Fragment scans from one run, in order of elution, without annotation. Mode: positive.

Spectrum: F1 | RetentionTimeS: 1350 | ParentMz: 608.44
Product m/z,rel. int.
200.038,0.31
218.119,0.06
260.245,0.10
455.190,0.08
461.219,0.04
486.204,0.06
521.361,0.17
535.328,0.05
564.431,1.00
565.518,0.80

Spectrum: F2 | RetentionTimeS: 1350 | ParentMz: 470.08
Product m/z,rel. int.
398.204,0.57
441.184,0.52
442.009,0.47
443.287,0.45
451.291,0.74
452.359,0.26
453.394,0.39
454.409,0.53
455.305,0.51
456.098,1.00

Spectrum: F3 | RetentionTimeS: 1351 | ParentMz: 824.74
Product m/z,rel. int.
482.404,0.21
483.387,0.35
484.375,0.33
501.446,0.20
502.417,0.23
540.439,0.78
541.452,0.89
558.466,0.92
559.501,1.00
611.399,0.34

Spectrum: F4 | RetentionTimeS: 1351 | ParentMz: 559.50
Product m/z,rel. int.
236.049,0.10
237.053,0.02
540.478,0.91
541.452,1.00
542.451,0.13

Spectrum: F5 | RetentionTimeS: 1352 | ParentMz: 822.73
Product m/z,rel. int.
236.167,0.11
482.333,0.45
483.417,0.10
500.367,0.23
501.451,0.05
540.464,0.92
541.453,0.27
558.444,1.00
559.506,0.30
696.503,0.10

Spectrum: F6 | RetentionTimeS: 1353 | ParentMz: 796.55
Product m/z,rel. int.
236.112,0.11
456.316,0.40
457.490,0.09
474.374,0.21
475.506,0.05
540.452,0.86
541.495,0.25
558.460,1.00
559.436,0.28
654.468,0.09

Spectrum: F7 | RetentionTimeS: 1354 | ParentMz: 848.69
Product m/z,rel. int.
236.164,0.09
508.384,0.45
509.384,0.12
526.414,0.27
527.423,0.07
540.439,0.94
541.514,0.27
558.477,1.00
559.464,0.27
830.293,0.01

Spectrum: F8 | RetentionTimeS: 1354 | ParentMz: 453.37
Product m/z,rel. int.
209.179,0.04
228.151,0.02
322.222,0.26
323.332,0.05
340.273,0.04
341.300,0.02
435.292,1.00
436.318,0.28

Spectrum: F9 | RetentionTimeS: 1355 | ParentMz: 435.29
Product m/z,rel. int.
208.111,0.03
209.115,0.17
210.153,0.03
226.124,0.06
227.157,0.02
321.359,0.10
322.242,1.00
323.208,0.17
339.217,0.07
417.240,0.04

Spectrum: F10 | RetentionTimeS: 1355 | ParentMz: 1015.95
Product m/z,rel. int.
592.434,0.06
608.385,1.00
609.444,0.05
626.411,0.73
735.941,0.04
738.247,0.04
820.499,0.08
821.522,0.13
822.682,0.14
998.420,0.06

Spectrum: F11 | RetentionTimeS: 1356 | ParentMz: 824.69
Product m/z,rel. int.
482.392,0.34
483.372,0.29
484.428,0.22
500.415,0.21
501.418,0.17
540.482,0.89
541.462,0.73
558.485,1.00
559.479,0.82
560.460,0.18

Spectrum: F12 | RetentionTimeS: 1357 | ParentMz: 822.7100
Product m/z,rel. int.
236.103,0.10
482.370,0.44
483.507,0.11
500.402,0.24
501.458,0.06
540.471,0.91
541.467,0.27
558.440,1.00
559.500,0.29
696.477,0.04

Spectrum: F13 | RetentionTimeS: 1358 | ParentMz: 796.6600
Product m/z,rel. int.
236.121,0.11
456.341,0.36
457.484,0.09
474.377,0.22
475.431,0.05
540.467,0.84
541.452,0.26
558.399,1.00
559.445,0.29
654.485,0.03

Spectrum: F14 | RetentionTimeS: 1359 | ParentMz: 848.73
Product m/z,rel. int.
236.153,0.09
508.382,0.51
509.453,0.12
526.403,0.26
527.489,0.07
540.492,1.00
541.509,0.27
558.446,0.98
559.462,0.27
787.576,0.02

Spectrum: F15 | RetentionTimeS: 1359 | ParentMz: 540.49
Product m/z,rel. int.
162.092,0.18
163.184,0.02
200.136,0.32
218.224,0.11
381.348,0.02
397.277,0.03
451.225,0.03
453.357,0.41
454.472,0.11
496.443,1.00

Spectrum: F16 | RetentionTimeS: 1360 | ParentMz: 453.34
Product m/z,rel. int.
209.077,0.04
228.185,0.02
322.214,0.25
323.315,0.06
340.254,0.03
341.234,0.02
435.316,1.00
436.325,0.28

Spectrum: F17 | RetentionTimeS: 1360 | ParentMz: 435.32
Product m/z,rel. int.
208.182,0.03
209.176,0.17
210.170,0.03
226.149,0.07
227.211,0.02
322.266,1.00
323.253,0.17
339.299,0.06
340.235,0.02
417.311,0.04

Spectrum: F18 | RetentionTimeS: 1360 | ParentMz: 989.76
Product m/z,rel. int.
528.381,1.00
546.343,1.00
608.479,0.25
626.469,0.24
662.408,0.99
680.550,0.49
776.552,0.23
794.467,0.24
795.582,0.57
972.693,0.24

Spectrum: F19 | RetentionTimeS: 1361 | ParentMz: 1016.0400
Product m/z,rel. int.
592.507,0.09
608.386,1.00
609.506,0.16
626.422,0.64
627.473,0.09
820.184,0.07
821.031,0.15
821.755,0.15
822.642,0.57
997.899,0.05

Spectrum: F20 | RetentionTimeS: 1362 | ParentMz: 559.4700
Product m/z,rel. int.
236.167,0.06
237.159,0.01
540.458,0.68
541.436,1.00
542.462,0.16

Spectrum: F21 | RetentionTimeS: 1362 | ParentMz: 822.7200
Product m/z,rel. int.
236.196,0.11
482.407,0.44
483.416,0.12
500.401,0.24
501.364,0.06
540.458,0.90
541.464,0.29
558.460,1.00
559.502,0.30
696.446,0.03

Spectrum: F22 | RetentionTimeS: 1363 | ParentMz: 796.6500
Product m/z,rel. int.
236.207,0.11
456.386,0.41
457.439,0.09
474.396,0.20
475.473,0.04
512.474,0.02
540.466,0.83
541.480,0.25
558.441,1.00
559.466,0.30

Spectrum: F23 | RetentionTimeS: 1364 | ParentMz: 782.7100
Product m/z,rel. int.
236.090,0.12
442.371,0.38
443.445,0.07
460.379,0.20
461.372,0.05
540.492,0.87
541.485,0.27
558.462,1.00
559.442,0.29
640.502,0.03

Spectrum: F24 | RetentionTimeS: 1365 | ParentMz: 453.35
Product m/z,rel. int.
209.115,0.04
228.072,0.02
322.232,0.24
323.332,0.05
340.242,0.03
341.274,0.02
435.319,1.00
436.395,0.26

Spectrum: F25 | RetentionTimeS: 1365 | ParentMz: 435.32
Product m/z,rel. int.
208.101,0.03
209.120,0.16
210.135,0.03
226.211,0.06
227.211,0.02
321.240,0.09
322.222,1.00
323.346,0.17
339.364,0.06
417.419,0.04

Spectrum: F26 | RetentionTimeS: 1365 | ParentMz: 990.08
Product m/z,rel. int.
528.430,0.44
546.366,0.35
608.376,0.14
626.306,0.10
662.457,0.35
680.456,0.21
777.542,0.11
795.820,0.34
796.652,1.00
972.587,0.10

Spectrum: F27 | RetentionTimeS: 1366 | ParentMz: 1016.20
Product m/z,rel. int.
592.543,0.19
608.436,1.00
609.481,0.18
626.426,0.94
736.225,0.20
737.241,0.19
820.441,0.39
822.763,0.18
983.473,0.15
996.569,0.15

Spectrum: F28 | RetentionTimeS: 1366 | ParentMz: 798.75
Product m/z,rel. int.
456.353,0.24
457.416,0.32
474.320,0.15
475.367,0.20
540.468,0.39
541.462,0.80
542.443,0.17
558.478,0.49
559.442,1.00
560.490,0.21

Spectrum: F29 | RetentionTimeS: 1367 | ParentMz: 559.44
Product m/z,rel. int.
236.077,0.07
237.063,0.02
540.505,0.51
541.466,1.00
542.507,0.15

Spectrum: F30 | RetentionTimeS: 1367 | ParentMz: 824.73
Product m/z,rel. int.
482.386,0.23
483.416,0.32
500.383,0.14
501.375,0.21
540.484,0.60
541.467,0.80
542.533,0.15
558.430,0.63
559.478,1.00
560.482,0.19

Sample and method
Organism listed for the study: Uncultured marine microbial community
Acquired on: LTQ
Setting: water column depth 140 m
Material: marine particulate organic matter
Method: positive ionization, LTQ
Extract: intact polar lipids
Dataset: Intact Polar Lipids from Marine Particulate Org Surface
MassIVE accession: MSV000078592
